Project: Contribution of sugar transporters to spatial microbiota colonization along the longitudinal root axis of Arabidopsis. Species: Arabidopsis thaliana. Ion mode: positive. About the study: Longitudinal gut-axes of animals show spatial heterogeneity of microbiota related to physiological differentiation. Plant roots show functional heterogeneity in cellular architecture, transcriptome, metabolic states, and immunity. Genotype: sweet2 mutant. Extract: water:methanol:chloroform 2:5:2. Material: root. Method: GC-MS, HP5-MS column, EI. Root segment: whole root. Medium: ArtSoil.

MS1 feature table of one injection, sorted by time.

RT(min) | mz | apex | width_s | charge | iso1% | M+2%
6.70 | 87.9 | 3.0e3 | 2 | - | - | -
6.70 | 86.0 | 2.9e3 | 2 | - | - | -
6.70 | 128.0 | 2.8e3 | 2 | - | - | -
6.70 | 82.0 | 2.6e3 | 1 | - | - | -
6.70 | 114.1 | 2.3e3 | 2 | - | - | -
6.71 | 204.1 | 6.4e3 | 1 | 1 | 23 | 14
6.75 | 217.0 | 2.6e3 | 2 | - | - | -
6.80 | 117.0 | 3.4e3 | 2 | - | - | -
6.87 | 209.0 | 4.3e3 | 2 | 1 | 25 | -
6.87 | 278.1 | 2.1e4 | 1 | 1 | 21 | 15
6.87 | 221.1 | 1.9e4 | 1 | - | - | -
6.87 | 105.0 | 1.6e4 | 2 | - | - | -
6.87 | 205.0 | 1.3e4 | 1 | 1 | 25 | -
6.87 | 110.0 | 1.3e4 | 2 | - | - | -
6.87 | 88.0 | 1.1e4 | 2 | - | - | -
6.87 | 151.0 | 6.1e3 | 1 | 1 | 19 | -
6.87 | 222.0 | 5.1e3 | 1 | - | - | -
6.87 | 191.0 | 4.4e3 | 2 | - | - | -
6.87 | 105.9 | 3.9e3 | 2 | - | - | -
6.87 | 193.0 | 3.6e3 | 1 | 1 | 18 | -
6.87 | 189.0 | 2.5e3 | 2 | - | - | -
6.87 | 223.0 | 2.5e3 | 1 | - | - | -
6.87 | 133.1 | 6.7e3 | 2 | - | - | -
6.87 | 71.0 | 3.3e3 | 2 | - | - | -
6.87 | 104.0 | 3.2e3 | 2 | - | - | -
6.87 | 86.0 | 2.6e3 | 3 | - | - | -
6.88 | 103.0 | 1.1e4 | 2 | - | - | -
6.88 | 204.0 | 7.1e3 | 1 | - | - | -
6.88 | 176.0 | 4.7e3 | 2 | - | - | -
6.88 | 146.0 | 2.3e3 | 9 | - | - | -
6.88 | 80.1 | 5.4e3 | 2 | - | - | -
6.88 | 112.1 | 3.9e3 | 2 | - | - | -
6.88 | 100.0 | 2.6e3 | 3 | - | - | -
6.88 | 109.1 | 2.4e3 | 2 | - | - | -
6.88 | 114.0 | 2.3e3 | 2 | - | - | -
6.89 | 87.1 | 1.8e4 | 2 | - | - | -
6.89 | 139.1 | 1.5e4 | 2 | - | - | -
6.89 | 82.1 | 1.4e4 | 2 | - | - | -
6.89 | 122.1 | 1.0e4 | 2 | - | - | -
6.89 | 124.1 | 1.0e4 | 2 | 1 | 14 | -
